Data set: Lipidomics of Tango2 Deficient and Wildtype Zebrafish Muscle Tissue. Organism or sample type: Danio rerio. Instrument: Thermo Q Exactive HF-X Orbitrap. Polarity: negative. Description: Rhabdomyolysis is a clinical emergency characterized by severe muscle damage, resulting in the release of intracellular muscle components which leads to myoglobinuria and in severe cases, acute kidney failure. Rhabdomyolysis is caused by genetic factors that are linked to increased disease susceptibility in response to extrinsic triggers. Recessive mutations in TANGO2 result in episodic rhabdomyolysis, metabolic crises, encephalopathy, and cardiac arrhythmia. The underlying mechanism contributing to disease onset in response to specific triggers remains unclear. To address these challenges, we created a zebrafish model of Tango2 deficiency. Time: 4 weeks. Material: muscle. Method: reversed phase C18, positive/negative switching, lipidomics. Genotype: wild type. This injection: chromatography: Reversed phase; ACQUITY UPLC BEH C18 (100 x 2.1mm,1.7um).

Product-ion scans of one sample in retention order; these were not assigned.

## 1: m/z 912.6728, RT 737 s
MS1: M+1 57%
(78.9583,13)
(261.9352,6)
(263.8589,6)
(264.2664,5)
(277.2178,100)
(279.2350,21)
(281.2507,7)
(305.2503,18)
(365.3384,6)
(367.3588,40)
(434.8712,6)
(702.0392,8)
(702.1605,7)
(852.6451,8)

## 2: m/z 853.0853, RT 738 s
(60.9437,10)
(78.9584,11)
(168.0436,8)
(213.0144,7)
(224.0706,4)
(277.2177,100)
(277.2499,6)
(278.2228,12)
(279.2357,14)
(281.2492,5)
(305.2508,13)
(306.2528,3)
(339.3278,5)
(367.3587,44)
(368.3619,8)
(535.0941,3)
(701.8563,4)
(853.0885,62)

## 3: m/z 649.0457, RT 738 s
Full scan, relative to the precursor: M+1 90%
(60.9430,2)
(60.9460,1)
(94.1073,1)
(151.1691,1)
(213.0147,3)
(318.9837,1)
(347.0134,2)
(364.7465,1)
(367.0170,2)
(387.0238,2)
(435.0231,21)
(521.0249,2)
(580.0508,2)
(629.0377,3)
(649.0460,100)

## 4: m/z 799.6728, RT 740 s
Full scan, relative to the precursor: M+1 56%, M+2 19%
(60.9452,4)
(78.9580,100)
(146.0872,2)
(168.0426,71)
(279.2340,4)
(280.2397,3)
(340.3325,2)
(414.4025,2)
(702.4122,3)
(799.6700,29)

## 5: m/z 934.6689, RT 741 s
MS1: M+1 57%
(96.9592,75)
(104.0081,5)
(329.2796,5)
(410.2986,5)
(818.3110,6)
(934.6684,100)

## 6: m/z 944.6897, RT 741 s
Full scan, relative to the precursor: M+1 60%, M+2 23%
(73.0054,5)
(96.9592,92)
(100.0550,5)
(101.0237,6)
(119.0619,6)
(184.0983,5)
(215.0748,85)
(301.7114,8)
(351.2992,5)
(757.9305,5)
(944.6893,100)

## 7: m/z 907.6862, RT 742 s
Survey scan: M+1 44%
(353.9520,58)
(383.1902,58)
(400.1806,58)
(498.4442,63)
(702.1357,100)

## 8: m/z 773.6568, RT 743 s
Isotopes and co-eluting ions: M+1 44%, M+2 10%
(60.9424,1)
(60.9456,3)
(78.9580,100)
(86.0030,1)
(128.8689,1)
(168.0426,74)
(281.2493,3)
(282.2523,2)
(538.1939,1)
(773.6495,33)

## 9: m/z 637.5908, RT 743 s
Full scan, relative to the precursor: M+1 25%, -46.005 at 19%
(53.7870,35)
(56.8279,43)
(60.9443,100)
(64.1938,42)
(70.7423,36)
(169.6065,40)
(202.7378,40)
(272.1858,37)
(407.5570,41)
(591.5774,40)

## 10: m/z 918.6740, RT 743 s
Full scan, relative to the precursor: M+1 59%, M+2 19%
(96.9592,94)
(168.1367,4)
(215.1060,68)
(225.9424,4)
(918.6747,100)

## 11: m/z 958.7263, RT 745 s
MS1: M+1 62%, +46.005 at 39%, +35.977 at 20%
(71.0128,80)
(89.0234,100)
(101.0235,91)
(112.9846,58)
(113.0238,57)
(119.0342,30)
(179.0556,41)
(222.8557,21)
(301.7043,57)
(353.3455,25)
(396.4493,25)
(701.6262,50)

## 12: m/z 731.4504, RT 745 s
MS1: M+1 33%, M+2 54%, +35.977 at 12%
(60.9440,14)
(61.9874,22)
(78.9580,8)
(103.9197,20)
(125.8725,50)
(141.8673,23)
(142.8754,100)
(157.8623,15)
(175.9204,9)
(255.2346,7)
(265.2762,6)
(269.2487,14)
(270.2527,8)
(283.2619,8)
(301.7055,12)
(302.0607,7)
(701.5726,10)
(731.4445,26)

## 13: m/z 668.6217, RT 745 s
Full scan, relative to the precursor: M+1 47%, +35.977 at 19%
(60.0446,7)
(60.9447,16)
(78.0081,6)
(88.0390,10)
(94.9908,7)
(267.2336,13)
(269.2500,26)
(281.2492,28)
(298.2759,10)
(309.3170,79)
(345.3148,7)
(350.3412,8)
(354.3394,17)
(355.3221,71)
(398.3640,31)
(410.3651,22)
(652.5907,7)
(668.6191,100)

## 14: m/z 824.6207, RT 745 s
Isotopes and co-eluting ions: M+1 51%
(59.0127,5)
(60.9441,6)
(71.0128,3)
(78.9579,11)
(89.0238,5)
(140.0110,4)
(196.0372,3)
(279.2335,7)
(305.2479,3)
(348.1263,3)
(349.2753,100)
(377.3075,19)
(474.3340,3)
(492.3436,5)
(646.2850,3)
(740.5099,3)
(767.7161,3)
(785.2191,2)

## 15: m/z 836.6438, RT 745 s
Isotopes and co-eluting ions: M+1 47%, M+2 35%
(59.0129,27)
(60.9418,20)
(71.0127,9)
(78.9580,83)
(89.0236,20)
(96.9692,9)
(101.0240,11)
(104.9072,7)
(152.9956,54)
(168.0428,23)
(191.9680,8)
(283.2654,100)
(284.2692,12)
(329.2507,15)
(419.2587,20)
(662.4540,8)
(665.1824,9)
(786.6630,14)

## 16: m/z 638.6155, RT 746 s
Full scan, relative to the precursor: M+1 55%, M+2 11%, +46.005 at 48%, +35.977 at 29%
(54.9042,9)
(60.9434,11)
(65.0239,8)
(225.2233,10)
(255.2333,32)
(267.2335,100)
(321.3142,11)
(338.3425,42)
(339.3276,59)
(364.3578,23)
(366.3346,10)
(380.3545,55)
(382.3701,97)
(394.3703,68)
(602.5922,12)
(638.6105,57)

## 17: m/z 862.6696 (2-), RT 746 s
(159.2530,31)
(213.0153,40)
(245.0077,34)
(301.6574,100)
(372.6978,33)
(435.0183,78)
(467.8691,36)
(650.0563,32)

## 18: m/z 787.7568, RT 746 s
(54.9276,1)
(60.9398,3)
(60.9431,2)
(78.9036,1)
(78.9580,100)
(80.9622,4)
(122.9845,2)
(152.9951,2)
(168.0426,55)
(169.0464,9)
(170.0471,4)
(281.2494,22)
(282.2526,10)
(283.2656,7)
(284.2675,1)
(309.2780,3)
(702.0496,3)
(743.7750,3)

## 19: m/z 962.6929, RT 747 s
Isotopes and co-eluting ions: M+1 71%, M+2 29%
(141.9954,23)
(280.3112,24)
(283.2424,34)
(317.9759,30)
(327.2341,53)
(367.3602,100)
(703.0894,59)

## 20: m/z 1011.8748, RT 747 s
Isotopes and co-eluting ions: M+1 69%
(72.9837,45)
(127.1685,48)
(198.9433,49)
(200.9547,47)
(269.9044,54)
(585.6877,46)
(605.3907,48)
(681.9360,43)
(701.8068,100)

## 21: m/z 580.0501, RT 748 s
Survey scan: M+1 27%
(60.8981,2)
(215.1261,5)
(215.1528,4)
(237.9818,1)
(259.1264,1)
(347.0277,1)
(367.0353,9)
(491.0426,2)
(559.0361,2)
(560.0446,2)
(580.0501,100)

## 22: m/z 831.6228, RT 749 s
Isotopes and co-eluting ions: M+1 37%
(59.0128,38)
(60.9440,32)
(78.9581,100)
(89.0236,43)
(153.8335,15)
(168.0429,76)
(204.1408,15)
(255.2333,55)
(281.2502,17)
(311.2956,67)
(590.0442,16)
(771.6389,34)

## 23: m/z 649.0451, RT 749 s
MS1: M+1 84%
(60.9435,3)
(98.8969,1)
(173.9609,1)
(213.0141,3)
(273.9861,1)
(327.0069,1)
(347.0103,2)
(367.0205,1)
(387.0277,2)
(390.3738,1)
(434.0267,1)
(435.0221,19)
(580.0480,3)
(629.0372,5)
(649.0461,100)

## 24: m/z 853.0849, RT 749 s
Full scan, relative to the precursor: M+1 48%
(60.9400,26)
(60.9432,22)
(162.8382,20)
(213.0141,19)
(219.8286,14)
(226.8549,18)
(277.2178,17)
(289.1360,13)
(537.4043,13)
(694.3113,16)
(702.3224,34)
(853.0926,100)

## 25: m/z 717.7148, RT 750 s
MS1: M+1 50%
(60.9436,4)
(75.9838,2)
(98.0142,2)
(142.8756,2)
(145.9260,2)
(255.2337,5)
(301.7043,4)
(302.9800,2)
(369.4255,2)
(434.9963,2)
(702.3715,3)
(717.7148,100)

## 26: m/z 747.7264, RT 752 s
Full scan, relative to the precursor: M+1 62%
(60.9458,6)
(61.9873,5)
(78.9582,13)
(152.9955,14)
(258.8849,3)
(281.2505,5)
(283.2664,23)
(284.2664,4)
(327.2345,5)
(497.5125,4)
(685.7232,6)
(702.3998,5)
(729.7144,22)
(747.7256,100)

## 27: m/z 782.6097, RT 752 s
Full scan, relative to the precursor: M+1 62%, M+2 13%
(60.9402,4)
(60.9430,2)
(78.9580,8)
(140.0111,3)
(160.8414,23)
(196.0380,3)
(255.2334,2)
(273.1556,2)
(281.2489,3)
(292.0445,2)
(309.2805,3)
(335.2963,100)
(337.3115,9)
(464.3136,4)
(475.9711,2)
(579.9026,2)

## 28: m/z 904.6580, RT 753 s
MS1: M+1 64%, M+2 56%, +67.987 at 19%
(78.9579,8)
(100.8846,3)
(146.0539,3)
(281.2491,100)
(365.3424,36)
(429.1563,4)
(618.6761,4)
(703.0599,7)

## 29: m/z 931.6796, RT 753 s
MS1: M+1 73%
(85.9835,76)
(134.8331,100)
(281.2492,84)
(308.2968,80)
(311.2324,70)
(496.3583,71)
(702.4524,97)

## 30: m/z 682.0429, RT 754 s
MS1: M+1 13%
(60.9444,9)
(92.9946,4)
(143.0110,21)
(213.0141,41)
(229.0102,9)
(383.0298,5)
(453.0334,100)
(650.0547,8)
(677.1467,4)
(682.0423,50)

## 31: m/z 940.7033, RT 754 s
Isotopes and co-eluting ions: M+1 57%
(70.0494,2)
(78.9580,7)
(97.0110,6)
(122.0984,3)
(168.0426,6)
(279.2290,3)
(281.2490,100)
(301.7100,4)
(307.2644,5)
(340.9537,3)
(357.3726,3)
(382.4049,3)
(391.3593,24)
(392.0275,3)
(583.8652,3)
(703.6544,6)
(728.8329,3)
(880.6774,3)

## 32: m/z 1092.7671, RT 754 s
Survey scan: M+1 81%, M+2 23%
(78.9583,24)
(109.9252,15)
(168.0433,16)
(175.9862,12)
(177.9152,13)
(183.1646,12)
(191.8758,12)
(191.9043,12)
(204.0029,13)
(273.1575,13)
(283.2448,49)
(327.2322,100)
(436.7854,12)
(455.0817,13)
(473.0181,13)
(497.4405,80)
(499.5194,14)
(701.7791,17)

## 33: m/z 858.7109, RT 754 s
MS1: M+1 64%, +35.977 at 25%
(60.9402,13)
(60.9432,12)
(71.0128,53)
(78.9579,35)
(89.0234,100)
(101.0234,53)
(113.0237,16)
(119.0342,25)
(168.0432,29)
(207.9312,9)
(283.2625,11)
(337.3488,23)
(438.3970,51)
(701.7209,15)
(701.8346,13)

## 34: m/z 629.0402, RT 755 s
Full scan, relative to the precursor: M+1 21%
(60.9457,3)
(78.0616,1)
(301.2495,1)
(301.7024,5)
(609.0300,3)
(629.0391,100)

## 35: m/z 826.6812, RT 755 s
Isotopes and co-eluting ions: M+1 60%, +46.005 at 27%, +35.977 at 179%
(59.0128,100)
(60.9431,12)
(60.9467,13)
(71.0128,39)
(78.9580,74)
(80.8780,6)
(89.0234,84)
(101.0236,39)
(113.0235,22)
(119.0340,25)
(163.9221,7)
(168.0423,49)
(281.2502,11)
(391.7301,6)
(530.5388,6)
(646.6160,21)
(668.7365,7)
(826.6789,21)

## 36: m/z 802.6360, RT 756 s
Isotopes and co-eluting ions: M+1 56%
(60.9439,2)
(60.9468,2)
(78.9580,6)
(168.0423,6)
(224.0699,3)
(227.2030,2)
(255.2332,100)
(279.2336,2)
(283.2630,2)
(301.7081,3)
(311.2960,3)
(339.3275,35)
(343.9456,1)
(564.4023,2)
(703.0524,1)
(703.1624,2)

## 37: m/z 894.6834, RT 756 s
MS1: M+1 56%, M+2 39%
(71.0126,42)
(89.0236,100)
(101.0233,56)
(113.0236,23)
(119.0340,34)
(349.2753,45)
(365.3422,24)
(438.3953,75)
(645.0457,24)
(703.1594,40)
(797.6492,23)

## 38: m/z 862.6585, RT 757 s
(213.0154,61)
(219.0842,100)
(369.9008,22)

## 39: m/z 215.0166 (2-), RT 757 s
(60.9433,18)
(60.9463,13)
(116.9945,13)
(125.8725,93)
(127.3857,10)
(128.9949,29)
(153.1282,15)
(157.8625,18)
(166.9921,54)
(171.1022,17)
(175.0000,15)
(182.8592,99)
(186.9981,13)
(194.9870,100)
(195.0062,26)
(197.1181,11)
(215.0137,88)
(301.6551,16)

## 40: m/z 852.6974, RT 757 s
(60.9414,22)
(61.9872,8)
(71.0129,59)
(89.0234,100)
(101.0235,48)
(103.1067,7)
(113.0233,25)
(119.0338,33)
(168.0425,8)
(213.0149,14)
(255.2331,47)
(280.2654,10)
(288.7943,9)
(304.2455,10)
(672.6331,13)
(702.3540,13)
(761.4368,8)

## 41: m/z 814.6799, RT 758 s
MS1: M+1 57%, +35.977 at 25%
(58.0481,6)
(59.0128,57)
(60.8978,12)
(60.9012,14)
(71.0128,28)
(78.9578,14)
(89.0235,52)
(101.0234,29)
(102.9281,6)
(113.0237,13)
(119.0340,18)
(168.0426,10)
(215.1498,100)
(281.2487,9)
(309.2791,7)
(613.6677,8)
(634.6120,15)

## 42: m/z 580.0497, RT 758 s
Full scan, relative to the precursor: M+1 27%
(60.9469,2)
(104.1232,1)
(347.0337,1)
(367.0348,9)
(471.0289,1)
(491.0485,2)
(540.0362,1)
(559.0366,2)
(560.0411,2)
(580.0501,100)

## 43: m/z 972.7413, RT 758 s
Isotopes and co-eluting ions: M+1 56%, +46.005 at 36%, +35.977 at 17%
(68.9950,11)
(71.0128,47)
(85.0284,11)
(89.0235,100)
(101.0234,63)
(112.9851,24)
(113.0238,34)
(119.0343,30)
(143.0348,8)
(148.1706,7)
(161.0449,13)
(179.0562,24)
(195.2171,8)
(203.0439,8)
(301.7078,20)
(392.3886,10)
(648.6330,10)
(702.0498,16)

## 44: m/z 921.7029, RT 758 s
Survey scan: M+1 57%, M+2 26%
(80.1450,55)
(100.2673,53)
(273.1142,60)
(319.2991,60)
(701.5203,100)

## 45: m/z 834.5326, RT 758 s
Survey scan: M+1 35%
(60.9400,9)
(60.9431,9)
(78.9581,33)
(152.9951,47)
(281.2510,6)
(283.2651,100)
(301.7039,15)
(327.2327,10)
(419.2588,24)
(645.9445,6)
(701.5968,7)

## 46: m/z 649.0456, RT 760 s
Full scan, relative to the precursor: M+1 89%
(60.9433,2)
(60.9467,2)
(140.9784,1)
(148.0126,1)
(213.0143,2)
(263.2374,1)
(312.3686,1)
(347.0112,2)
(367.0237,2)
(387.0250,2)
(390.3752,1)
(391.3772,3)
(392.3814,2)
(435.0224,19)
(521.0153,2)
(580.0507,2)
(629.0388,4)
(649.0461,100)

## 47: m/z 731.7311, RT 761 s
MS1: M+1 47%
(60.9418,9)
(67.0996,3)
(250.9380,5)
(301.7074,6)
(701.5843,6)
(731.7315,100)

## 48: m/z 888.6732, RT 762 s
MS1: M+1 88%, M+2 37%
(64.9686,6)
(78.9582,14)
(81.9153,5)
(85.0285,6)
(137.1071,6)
(168.0426,8)
(253.2188,19)
(281.2491,100)
(339.3271,35)
(386.7261,8)
(606.5339,7)
(702.1971,8)
(828.6614,7)

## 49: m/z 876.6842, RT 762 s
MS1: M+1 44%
(60.9443,7)
(61.9874,100)
(73.0469,2)
(73.0938,2)
(78.9581,9)
(125.9279,4)
(168.0435,7)
(255.8253,3)
(285.3048,2)
(466.3748,3)
(701.9860,4)

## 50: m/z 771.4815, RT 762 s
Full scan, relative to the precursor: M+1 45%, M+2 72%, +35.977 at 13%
(60.9444,7)
(78.9580,19)
(103.9192,15)
(125.8724,60)
(141.8677,23)
(142.8754,100)
(147.9257,4)
(149.9046,9)
(157.8622,11)
(159.8782,9)
(168.0426,17)
(175.9204,11)
(177.2207,4)
(281.2496,7)
(309.2806,5)
(496.2657,5)
(701.9058,6)
(771.4780,22)

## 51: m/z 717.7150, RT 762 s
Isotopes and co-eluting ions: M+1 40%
(60.9406,7)
(60.9436,3)
(140.0500,3)
(255.2334,5)
(385.7058,3)
(496.7649,3)
(701.9090,5)
(717.7144,100)

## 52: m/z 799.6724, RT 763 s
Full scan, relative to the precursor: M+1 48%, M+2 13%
(60.9444,3)
(78.9581,100)
(85.0466,1)
(114.1033,1)
(168.0428,68)
(701.4554,2)
(799.6722,42)

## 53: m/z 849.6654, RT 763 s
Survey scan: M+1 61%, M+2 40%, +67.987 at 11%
(60.9460,12)
(78.9581,100)
(168.0427,83)
(168.8860,5)
(224.8344,5)
(458.9564,5)
(701.1862,8)
(799.6733,57)

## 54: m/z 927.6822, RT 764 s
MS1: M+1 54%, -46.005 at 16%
(78.9582,10)
(79.0273,6)
(112.9847,100)
(664.7226,6)
(703.0320,10)
(866.2122,6)

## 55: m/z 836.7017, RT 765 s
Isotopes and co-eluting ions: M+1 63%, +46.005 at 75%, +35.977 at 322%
(59.0129,100)
(60.9445,12)
(60.9475,6)
(71.0128,50)
(78.9581,16)
(89.0234,89)
(101.0235,44)
(113.0237,22)
(119.0342,25)
(152.9952,35)
(283.2646,58)
(284.2654,8)
(377.7861,6)
(393.3766,7)
(418.4077,9)
(419.2576,9)
(655.1083,7)
(702.2436,8)

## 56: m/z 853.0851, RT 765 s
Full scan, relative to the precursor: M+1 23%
(60.9403,19)
(60.9437,16)
(62.9044,11)
(71.0126,11)
(78.9580,75)
(89.0236,30)
(103.9285,11)
(168.0426,35)
(213.0128,11)
(233.9572,10)
(281.2488,64)
(282.2511,11)
(293.0652,10)
(391.3558,16)
(488.3807,11)
(702.2796,22)
(800.6788,12)
(853.0870,100)

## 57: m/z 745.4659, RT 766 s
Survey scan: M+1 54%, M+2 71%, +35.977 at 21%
(60.9397,5)
(60.9430,6)
(78.9581,6)
(103.9195,16)
(125.8724,59)
(141.8671,22)
(142.8753,100)
(147.9250,5)
(149.9044,10)
(157.8622,13)
(159.8782,8)
(175.9207,13)
(255.2345,9)
(269.2491,5)
(281.2493,19)
(282.2536,10)
(475.2524,5)
(745.4694,21)

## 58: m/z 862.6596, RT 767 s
(60.9501,80)
(204.1863,50)
(213.0136,43)
(301.7103,81)
(708.6781,100)

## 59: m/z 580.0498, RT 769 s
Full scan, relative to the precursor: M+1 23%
(60.9457,2)
(224.7710,1)
(248.7860,1)
(347.0339,1)
(367.0348,10)
(491.0443,1)
(559.0345,2)
(560.0464,1)
(580.0502,100)

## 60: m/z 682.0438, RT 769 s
(86.0719,3)
(143.0110,22)
(213.0143,35)
(219.0714,10)
(229.0119,5)
(239.0106,7)
(255.2336,3)
(337.3486,12)
(383.3549,8)
(453.0332,100)
(650.0554,10)
(655.2314,4)
(682.0436,48)

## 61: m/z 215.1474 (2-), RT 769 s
(60.9467,12)
(116.9950,9)
(125.8723,100)
(126.8806,5)
(128.9951,18)
(153.1274,8)
(157.8625,24)
(159.0425,11)
(164.9956,7)
(166.9919,34)
(167.0080,5)
(171.1025,10)
(175.0013,6)
(181.4263,5)
(182.8595,59)
(194.9872,60)
(195.0066,13)
(195.9915,7)

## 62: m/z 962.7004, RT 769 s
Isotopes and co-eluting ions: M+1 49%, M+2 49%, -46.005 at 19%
(96.9594,62)
(111.8825,9)
(221.1651,10)
(252.1102,11)
(328.3706,11)
(581.2649,10)
(740.2724,11)
(962.7045,100)

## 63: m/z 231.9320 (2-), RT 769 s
(84.9378,26)
(85.9456,11)
(99.9249,92)
(100.9326,34)
(115.9199,64)
(116.9276,50)
(127.8695,20)
(129.9357,32)
(142.9438,34)
(143.9513,46)
(144.9228,26)
(147.9461,13)
(157.9308,11)
(175.9415,100)
(186.9338,43)
(187.9416,61)
(218.6492,12)
(218.9232,13)

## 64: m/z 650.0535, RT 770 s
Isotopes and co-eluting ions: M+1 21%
(60.9457,8)
(159.8671,3)
(213.0146,19)
(237.2224,3)
(281.2738,4)
(367.0198,4)
(368.0183,3)
(393.3947,7)
(435.0239,13)
(436.0270,12)
(650.0508,100)

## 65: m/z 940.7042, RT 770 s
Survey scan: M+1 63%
(78.9580,10)
(277.2184,100)
(279.2336,14)
(305.2498,38)
(393.3840,11)
(395.3891,37)
(417.3657,12)
(702.4473,12)

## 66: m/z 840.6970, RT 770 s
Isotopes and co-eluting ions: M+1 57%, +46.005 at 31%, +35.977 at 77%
(59.0129,100)
(60.9457,35)
(71.0130,34)
(78.9580,60)
(89.0236,92)
(101.0238,44)
(113.0233,16)
(119.0347,25)
(168.0433,44)
(201.0886,11)
(582.3644,11)
(676.7512,10)
(702.4326,18)

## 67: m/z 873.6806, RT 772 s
(60.9452,9)
(61.9873,100)
(71.0127,10)
(78.9580,45)
(89.0234,21)
(101.0234,9)
(113.0233,5)
(130.9709,4)
(168.0425,43)
(253.1153,4)
(427.4023,4)
(702.0811,5)
(813.6899,23)

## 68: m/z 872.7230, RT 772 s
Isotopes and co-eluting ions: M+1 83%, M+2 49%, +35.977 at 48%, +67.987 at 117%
(60.9448,18)
(61.9873,29)
(71.0128,47)
(78.9580,19)
(89.0235,100)
(101.0236,36)
(113.0238,20)
(119.0346,18)
(152.1238,9)
(168.0431,13)
(281.1239,10)
(351.3615,22)
(379.3585,10)
(445.3580,11)
(452.4141,52)

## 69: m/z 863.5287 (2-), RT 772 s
(435.0195,100)
(533.3337,42)
(682.7595,40)
(701.9464,65)

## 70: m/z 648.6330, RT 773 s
(60.9478,15)
(60.9509,11)
(213.0141,9)
(215.0174,100)
(239.2370,17)
(347.0113,13)
(347.3345,20)
(367.0217,12)
(367.3557,9)
(390.3740,62)
(392.3918,32)
(434.0277,12)
(435.0229,90)
(580.0532,11)
(600.6113,12)
(616.6036,14)
(629.0449,14)
(648.6320,41)

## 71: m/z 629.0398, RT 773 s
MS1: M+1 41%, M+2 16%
(60.9465,3)
(416.0236,2)
(607.7022,2)
(609.0339,2)
(629.0391,100)

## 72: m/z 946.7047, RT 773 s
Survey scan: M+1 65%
(67.0775,6)
(96.9592,87)
(436.7892,7)
(561.1599,6)
(680.6987,6)
(702.9857,13)
(946.7041,100)

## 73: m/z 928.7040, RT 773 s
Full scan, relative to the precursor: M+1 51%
(154.1037,14)
(194.8691,14)
(267.2333,18)
(279.2324,67)
(281.2496,100)
(301.7052,31)
(379.3571,22)
(381.3729,27)
(390.1530,15)
(672.9186,16)
(702.1511,21)
(907.2419,18)

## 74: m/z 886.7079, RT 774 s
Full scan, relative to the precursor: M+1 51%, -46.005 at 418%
(89.0237,100)
(168.0405,28)
(219.8547,31)
(301.7106,64)
(314.2232,31)
(639.0121,31)
(702.0309,36)
